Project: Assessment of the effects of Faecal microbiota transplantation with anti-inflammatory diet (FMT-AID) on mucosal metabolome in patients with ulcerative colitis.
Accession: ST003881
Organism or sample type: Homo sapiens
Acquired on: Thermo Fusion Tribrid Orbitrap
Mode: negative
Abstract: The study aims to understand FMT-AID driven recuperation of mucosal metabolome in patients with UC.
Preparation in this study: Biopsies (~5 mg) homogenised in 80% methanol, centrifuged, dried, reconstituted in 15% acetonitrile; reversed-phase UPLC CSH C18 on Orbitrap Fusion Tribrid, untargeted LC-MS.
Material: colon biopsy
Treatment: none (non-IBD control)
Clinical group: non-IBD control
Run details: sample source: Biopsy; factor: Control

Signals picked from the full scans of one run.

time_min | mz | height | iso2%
6.07 | 122.8941 | 1.6e4 | -
6.07 | 324.1938 | 1.4e4 | -
6.07 | 139.0150 | 1.3e4 | -
6.10 | 410.1581 | 2.4e5 | -
6.10 | 484.2039 | 9.4e4 | -
6.10 | 452.1931 | 5.7e4 | -
6.10 | 479.2122 | 2.8e4 | -
6.10 | 478.1457 | 2.2e4 | -
6.10 | 454.1900 | 2.0e4 | -
6.10 | 446.1347 | 1.8e4 | -
6.10 | 516.1419 | 1.8e4 | -
6.10 | 458.0780 | 1.5e4 | -
6.13 | 93.0346 | 3.0e5 | -
6.13 | 281.1125 | 1.7e5 | -
6.13 | 265.9530 | 1.5e5 | -
6.13 | 236.9500 | 6.2e4 | -
6.13 | 255.9242 | 5.2e4 | -
6.13 | 356.1836 | 1.8e4 | -
6.13 | 213.0671 | 1.7e4 | -
6.13 | 355.1997 | 1.5e4 | -
6.16 | 182.0460 | 7.4e4 | -
6.16 | 215.0829 | 5.5e4 | -
6.19 | 102.9487 | 5.8e4 | -
6.19 | 186.9294 | 3.7e4 | -
6.19 | 336.1208 | 2.3e4 | -
6.22 | 239.9031 | 2.5e5 | -
6.22 | 103.9201 | 5.2e4 | -
6.22 | 613.3326 | 3.4e4 | -
6.22 | 254.9171 | 1.6e4 | -
6.22 | 293.1508 | 1.4e4 | -
6.22 | 248.8873 | 1.3e4 | -
6.22 | 442.2792 | 1.3e4 | -
6.25 | 326.9037 | 6.3e4 | -
6.25 | 115.0401 | 4.9e4 | -
6.25 | 320.8866 | 2.3e4 | -
6.25 | 275.9189 | 1.7e4 | -
6.28 | 180.8996 | 6.5e4 | -
6.28 | 357.0528 | 5.8e4 | -
6.28 | 91.0044 | 2.3e4 | -
6.28 | 291.0611 | 1.8e4 | -
6.28 | 319.0758 | 1.7e4 | -
6.28 | 658.9870 | 1.7e4 | -
6.30 | 263.0094 | 5.5e4 | -
6.30 | 191.9461 | 5.0e4 | -
6.30 | 273.0020 | 4.7e4 | -
6.30 | 161.9134 | 1.8e4 | -
6.30 | 226.9181 | 1.6e4 | -
6.30 | 189.0769 | 1.5e4 | -
6.30 | 222.9470 | 1.3e4 | -
6.33 | 231.9317 | 1.8e5 | -
6.33 | 413.2043 | 4.8e4 | -
6.33 | 196.8851 | 3.7e4 | -
6.33 | 295.1397 | 3.4e4 | -
6.33 | 238.9367 | 1.5e4 | -
6.36 | 216.8537 | 2.3e4 | -
6.36 | 246.8866 | 2.3e4 | -
6.36 | 424.0940 | 2.1e4 | -
6.36 | 154.9281 | 1.9e4 | -
6.36 | 181.9375 | 1.9e4 | -
6.36 | 535.0382 | 1.6e4 | -
6.36 | 164.8955 | 1.3e4 | -
6.39 | 173.9261 | 2.6e5 | -
6.39 | 378.1688 | 1.1e5 | -
6.39 | 128.9595 | 5.0e4 | -
6.39 | 178.9777 | 4.3e4 | -
6.39 | 263.1401 | 2.7e4 | -
6.39 | 165.8941 | 2.7e4 | -
6.39 | 379.0963 | 2.5e4 | -
6.39 | 658.7893 | 2.3e4 | -
6.39 | 154.9186 | 1.9e4 | -
6.42 | 220.0647 | 1.7e5 | -
6.42 | 163.8972 | 8.5e4 | -
6.42 | 414.2136 | 4.3e4 | -
6.42 | 207.9187 | 3.1e4 | -
6.42 | 138.9800 | 2.6e4 | -
6.42 | 206.9727 | 2.5e4 | -
6.42 | 381.2144 | 2.1e4 | -
6.42 | 213.9150 | 2.0e4 | -
6.42 | 262.9118 | 1.8e4 | -
6.42 | 288.0525 | 1.7e4 | -
6.42 | 240.9030 | 1.5e4 | -
6.42 | 144.9431 | 1.4e4 | -
6.45 | 233.9309 | 5.3e4 | -
6.45 | 411.1270 | 4.6e4 | -
6.45 | 207.0509 | 3.3e4 | -
6.45 | 136.8628 | 3.1e4 | -
6.45 | 252.9165 | 2.3e4 | -
6.45 | 92.9279 | 2.0e4 | -
6.45 | 275.9063 | 1.9e4 | -
6.45 | 201.0766 | 1.9e4 | -
6.45 | 114.9897 | 1.7e4 | -
6.45 | 439.8886 | 1.3e4 | -
6.48 | 102.9567 | 1.6e5 | -
6.48 | 290.0669 | 7.9e4 | -
6.48 | 303.9139 | 6.5e4 | -
6.48 | 172.0976 | 3.3e4 | -
6.48 | 203.0922 | 2.5e4 | -
6.48 | 182.8966 | 2.2e4 | -
6.48 | 240.9108 | 1.8e4 | -
6.48 | 290.8538 | 1.5e4 | -
6.48 | 217.1080 | 1.4e4 | -
6.48 | 629.0738 | 1.4e4 | -
6.51 | 351.1561 | 5.2e4 | -
6.51 | 371.9015 | 4.8e4 | -
6.51 | 315.0962 | 4.8e4 | -
6.51 | 237.0628 | 2.6e4 | -
6.51 | 652.0821 | 2.4e4 | -
6.51 | 237.9304 | 1.5e4 | -
6.51 | 89.0256 | 1.5e4 | -
6.54 | 178.0506 | 2.9e5 | -
6.54 | 180.9729 | 1.2e5 | -
6.54 | 184.9158 | 4.5e4 | -
6.54 | 246.0383 | 3.4e4 | -
6.54 | 299.9193 | 3.1e4 | -
6.54 | 188.9331 | 2.9e4 | -
6.54 | 201.9060 | 2.5e4 | -
6.54 | 178.9489 | 2.0e4 | -
6.54 | 300.9022 | 1.4e4 | -
6.56 | 285.9088 | 1.6e5 | -
6.56 | 392.1200 | 1.5e5 | -
6.56 | 252.0876 | 1.1e5 | -
6.56 | 628.0709 | 5.6e4 | -
6.56 | 307.8907 | 3.9e4 | -
6.56 | 219.9515 | 3.5e4 | -
6.56 | 320.0521 | 3.4e4 | -
6.56 | 258.0771 | 3.1e4 | -
6.56 | 318.1458 | 2.8e4 | -
6.56 | 588.2428 | 2.5e4 | -
6.56 | 174.8870 | 2.3e4 | -
6.56 | 524.9399 | 2.2e4 | -
6.56 | 316.8748 | 1.5e4 | -
6.56 | 460.1074 | 1.5e4 | -
6.56 | 443.8656 | 1.3e4 | -
6.59 | 606.0754 | 2.7e5 | -
6.59 | 190.0507 | 2.2e5 | -
6.59 | 242.9436 | 1.6e5 | -
6.59 | 258.9161 | 1.1e5 | -
6.59 | 104.9537 | 5.8e4 | -
6.59 | 136.8628 | 3.9e4 | -
6.59 | 353.8964 | 3.8e4 | -
6.59 | 394.8912 | 3.5e4 | -
6.59 | 155.8656 | 2.4e4 | -
6.59 | 872.4854 | 2.3e4 | -
6.59 | 289.8858 | 2.1e4 | -
6.62 | 132.8677 | 1.4e5 | -
6.62 | 164.9271 | 8.7e4 | -
6.62 | 310.9312 | 6.2e4 | -
6.62 | 177.9569 | 6.1e4 | -
6.62 | 335.8914 | 5.5e4 | -
6.62 | 243.1713 | 4.5e4 | -
6.62 | 193.9518 | 2.3e4 | -
6.62 | 148.9495 | 2.3e4 | -
6.62 | 232.9147 | 2.0e4 | -
6.62 | 477.5666 | 1.8e4 | -
6.62 | 286.1772 | 1.4e4 | -
6.62 | 343.1987 | 1.3e4 | -
6.65 | 119.9074 | 5.5e4 | -
6.65 | 444.1890 | 2.7e4 | -
6.65 | 617.9603 | 2.3e4 | -
6.65 | 201.8892 | 1.6e4 | -
6.65 | 230.1032 | 1.5e4 | -
6.65 | 389.0689 | 1.5e4 | -
6.68 | 129.9756 | 1.6e5 | -
6.68 | 113.9888 | 4.0e4 | -
6.68 | 378.9188 | 2.5e4 | -
6.68 | 375.8784 | 2.0e4 | -
6.68 | 241.1192 | 1.9e4 | -
6.68 | 431.2335 | 1.7e4 | -
6.68 | 121.9045 | 1.7e4 | -
6.68 | 309.8567 | 1.6e4 | -
6.68 | 375.8439 | 1.3e4 | -
6.71 | 758.8694 | 1.9e5 | -
6.71 | 211.9179 | 6.5e4 | -
6.71 | 175.9593 | 3.2e4 | -
6.71 | 769.8609 | 3.1e4 | -
6.71 | 174.9262 | 2.6e4 | -
6.71 | 317.8303 | 1.7e4 | -
6.71 | 289.9357 | 1.6e4 | -
6.71 | 175.0609 | 1.5e4 | -
6.71 | 175.9685 | 1.3e4 | -
6.74 | 661.7826 | 6.8e4 | -
6.74 | 134.8659 | 4.3e4 | -
6.74 | 667.0931 | 4.0e4 | -
6.74 | 160.9761 | 3.7e4 | -
6.74 | 263.1037 | 1.7e4 | -
6.74 | 172.8678 | 1.6e4 | -
6.77 | 818.8907 | 6.4e4 | -
6.77 | 438.0031 | 4.4e4 | -
6.77 | 587.0308 | 4.2e4 | -
6.77 | 166.9242 | 2.7e4 | -
6.77 | 256.9553 | 2.6e4 | -
6.77 | 261.1244 | 1.8e4 | -
6.77 | 588.0762 | 1.5e4 | -
6.77 | 259.9338 | 1.4e4 | -
6.77 | 300.1928 | 1.3e4 | -
6.80 | 129.9362 | 1.9e5 | -
6.80 | 101.9413 | 5.1e4 | -
6.80 | 325.8625 | 3.6e4 | -
6.80 | 136.8628 | 3.5e4 | -
6.80 | 213.8796 | 2.4e4 | -
6.80 | 316.5319 | 1.8e4 | -
6.80 | 104.9279 | 1.7e4 | -
6.80 | 294.0620 | 1.7e4 | -
6.80 | 329.8490 | 1.3e4 | -
6.80 | 213.0765 | 1.3e4 | -
6.83 | 312.1565 | 1.2e5 | -
6.83 | 131.0711 | 1.2e5 | -
6.83 | 134.8648 | 7.4e4 | -
6.83 | 389.0410 | 4.9e4 | -
6.83 | 406.0311 | 4.9e4 | -
6.83 | 325.5373 | 4.5e4 | -
6.83 | 206.0457 | 3.7e4 | -
6.83 | 130.9364 | 2.4e4 | -
6.83 | 115.9224 | 2.2e4 | -
6.83 | 450.0802 | 2.2e4 | -
6.83 | 746.2858 | 2.2e4 | -
6.83 | 369.2143 | 2.0e4 | -
6.83 | 85.9463 | 1.6e4 | -
6.83 | 336.0430 | 1.6e4 | -
6.83 | 83.9306 | 1.4e4 | -
6.83 | 243.8897 | 1.4e4 | -
6.83 | 493.2419 | 1.4e4 | -
6.83 | 327.8596 | 1.3e4 | -
6.85 | 119.9468 | 6.2e4 | -
6.85 | 280.0826 | 1.7e4 | -
6.85 | 437.2042 | 1.5e4 | -
6.88 | 176.0714 | 7.6e4 | -
6.88 | 376.1513 | 5.6e4 | -
6.88 | 326.2085 | 2.3e4 | -
6.91 | 171.9466 | 7.2e4 | -
6.91 | 233.1029 | 4.4e4 | -
6.91 | 177.9028 | 3.6e4 | -
6.91 | 342.1670 | 3.1e4 | -
6.91 | 121.9438 | 1.9e4 | -
6.91 | 271.9293 | 1.3e4 | -
6.91 | 418.0967 | 1.3e4 | -
6.94 | 149.0241 | 8.6e4 | -
6.94 | 743.4064 | 8.1e4 | -
6.94 | 243.1713 | 7.0e4 | -
6.94 | 118.0407 | 5.3e4 | -
6.94 | 136.8629 | 2.6e4 | -
6.94 | 256.0801 | 2.6e4 | -
6.94 | 604.2298 | 2.0e4 | -
6.94 | 94.9249 | 1.3e4 | -
6.94 | 381.2145 | 1.3e4 | -
6.97 | 402.1340 | 5.7e4 | -
6.97 | 124.8944 | 1.4e4 | -
7.00 | 375.1298 | 2.9e4 | -
7.00 | 303.0444 | 2.6e4 | -
7.03 | 333.1126 | 1.3e5 | -
7.03 | 413.2041 | 2.9e4 | -
7.03 | 112.9873 | 2.0e4 | -
7.03 | 401.2042 | 1.6e4 | -
7.06 | 434.1304 | 2.1e5 | -
7.06 | 684.3403 | 3.5e4 | -
7.06 | 344.1826 | 3.1e4 | -
7.06 | 192.0663 | 3.0e4 | -
7.06 | 237.9078 | 1.8e4 | -
7.06 | 502.1181 | 1.6e4 | -
7.06 | 143.9353 | 1.5e4 | -
7.06 | 353.1453 | 1.3e4 | -
7.06 | 259.1186 | 1.3e4 | -
7.09 | 661.8712 | 5.3e4 | -
7.09 | 316.1876 | 3.4e4 | -
7.09 | 203.0922 | 2.8e4 | -
7.09 | 416.1497 | 2.7e4 | -
7.09 | 701.3632 | 2.5e4 | -
7.09 | 433.1729 | 2.0e4 | -
7.09 | 232.9319 | 2.0e4 | -
7.09 | 215.0922 | 1.8e4 | -
7.09 | 510.2568 | 1.6e4 | -
7.11 | 586.2789 | 5.4e4 | -
7.11 | 784.4944 | 2.4e4 | -
7.11 | 342.0598 | 1.5e4 | -
7.11 | 273.0339 | 1.5e4 | -
7.14 | 330.1669 | 4.3e4 | -
7.14 | 410.0475 | 1.7e4 | -
7.14 | 488.1710 | 1.5e4 | -
7.14 | 358.1983 | 1.5e4 | -
7.14 | 614.3527 | 1.5e4 | -
7.17 | 154.0142 | 1.1e5 | -
7.17 | 615.3473 | 8.4e4 | -
7.17 | 327.0721 | 3.2e4 | -
7.17 | 259.1298 | 2.8e4 | -
7.17 | 273.0915 | 2.5e4 | -
7.17 | 446.0721 | 1.5e4 | -
7.17 | 166.9749 | 1.3e4 | -
7.20 | 652.2951 | 3.7e4 | -
7.20 | 438.5667 | 2.8e4 | -
7.20 | 159.9792 | 2.7e4 | -
7.20 | 222.9502 | 2.4e4 | -
7.20 | 121.9043 | 1.3e4 | -
7.23 | 363.1198 | 5.5e4 | -
7.23 | 499.1272 | 1.4e4 | -
7.26 | 146.9612 | 3.5e4 | -
7.26 | 462.1495 | 2.3e4 | -
7.26 | 161.9353 | 1.5e4 | -
7.29 | 586.2520 | 1.1e5 | -
7.29 | 679.3189 | 6.2e4 | -
7.29 | 356.1464 | 2.7e4 | -
7.29 | 204.0300 | 2.3e4 | -
7.29 | 401.2406 | 1.9e4 | -
7.29 | 249.0880 | 1.8e4 | -
7.29 | 401.2043 | 1.7e4 | -
7.32 | 241.1192 | 2.3e5 | -
7.32 | 373.2094 | 3.0e4 | -
7.32 | 443.2626 | 1.9e4 | -
7.32 | 135.0449 | 1.6e4 | -
7.35 | 460.2415 | 1.5e5 | -
7.35 | 735.3797 | 1.2e5 | -
7.35 | 366.1307 | 4.1e4 | -
7.35 | 504.2290 | 2.9e4 | -
7.35 | 233.0065 | 2.3e4 | -
7.35 | 694.8219 | 2.2e4 | -
7.35 | 517.1976 | 1.8e4 | -
7.37 | 200.0351 | 1.2e5 | -
7.37 | 653.3157 | 6.8e4 | -
7.37 | 509.2254 | 4.6e4 | -
7.37 | 209.0453 | 4.1e4 | -
7.37 | 130.9834 | 3.3e4 | -
7.37 | 257.1030 | 2.8e4 | -
7.37 | 107.0500 | 1.7e4 | -
7.37 | 195.0296 | 1.3e4 | -
7.40 | 278.1146 | 9.1e4 | -
7.40 | 146.9232 | 4.8e4 | -
7.40 | 525.3045 | 4.1e4 | -
7.40 | 370.1622 | 1.9e4 | -
7.43 | 568.7730 | 9.5e4 | -
7.43 | 528.2678 | 6.5e4 | -
7.43 | 731.8328 | 4.3e4 | -
7.43 | 173.0090 | 3.6e4 | -
7.43 | 225.0073 | 2.4e4 | -
7.43 | 615.2998 | 2.0e4 | -
7.43 | 172.0401 | 1.7e4 | -
7.46 | 144.0452 | 2.5e5 | -
7.46 | 199.0585 | 6.6e4 | -
7.46 | 213.9936 | 4.4e4 | -
7.46 | 427.2188 | 3.5e4 | -
7.46 | 187.9418 | 2.9e4 | -
7.46 | 377.1355 | 2.5e4 | -
7.46 | 216.0487 | 2.1e4 | -
7.49 | 495.2099 | 2.1e5 | -
7.49 | 126.9048 | 1.4e5 | -
7.49 | 277.1557 | 8.4e4 | -
7.49 | 293.1143 | 5.6e4 | -
7.49 | 391.1988 | 3.4e4 | -
7.49 | 167.0346 | 3.2e4 | -
7.52 | 856.8780 | 6.3e4 | -
7.52 | 732.3346 | 2.9e4 | -
7.52 | 383.2301 | 2.7e4 | -
7.52 | 276.0988 | 2.5e4 | -
7.52 | 680.7506 | 2.2e4 | -
7.52 | 569.7765 | 1.3e4 | -
7.55 | 985.5094 | 2.0e4 | -
7.55 | 174.0558 | 1.7e4 | -
7.58 | 248.1039 | 1.9e5 | -
7.58 | 208.0613 | 1.4e5 | -
7.58 | 744.3907 | 8.2e4 | -
7.58 | 203.0922 | 5.4e4 | -
7.58 | 348.2029 | 2.4e4 | -
7.61 | 340.2243 | 4.3e4 | -
7.61 | 321.0949 | 3.1e4 | -
7.61 | 542.2837 | 2.0e4 | -
7.61 | 330.2034 | 1.8e4 | -
7.61 | 732.8362 | 1.3e4 | -
7.64 | 230.9968 | 2.7e5 | -
7.64 | 514.2997 | 1.3e5 | -
7.64 | 172.0977 | 4.7e4 | -
7.64 | 279.0986 | 3.6e4 | -
7.64 | 558.2935 | 2.5e4 | -
7.64 | 300.1928 | 2.5e4 | -
7.64 | 243.1350 | 1.9e4 | -
7.64 | 447.1923 | 1.8e4 | -
7.64 | 721.7744 | 1.7e4 | -
7.66 | 436.1728 | 1.5e5 | -
7.66 | 311.1402 | 2.6e4 | -
7.66 | 203.1287 | 2.3e4 | -
7.66 | 329.1242 | 2.2e4 | -
7.69 | 247.1187 | 8.6e4 | -
7.69 | 506.1895 | 3.1e4 | -
7.69 | 253.9187 | 2.1e4 | -
7.69 | 153.0320 | 1.3e4 | -
7.72 | 217.1080 | 5.0e4 | -
7.72 | 279.0810 | 4.6e4 | -
7.72 | 176.0714 | 3.9e4 | -
7.72 | 357.2146 | 2.9e4 | -
7.72 | 192.0664 | 1.9e4 | -
7.72 | 371.0987 | 1.6e4 | -
7.75 | 209.0454 | 1.2e5 | -
7.75 | 224.0564 | 8.0e4 | -
7.75 | 275.1039 | 4.9e4 | -
7.75 | 214.0486 | 4.5e4 | -
7.75 | 346.0869 | 3.9e4 | -
7.75 | 734.3720 | 3.9e4 | -
7.75 | 165.0514 | 2.0e4 | -
7.78 | 233.0431 | 2.9e5 | -
7.78 | 147.0449 | 1.9e5 | -
7.78 | 247.9782 | 1.7e5 | -
7.78 | 781.3479 | 1.7e5 | -
7.78 | 359.1252 | 1.3e5 | -
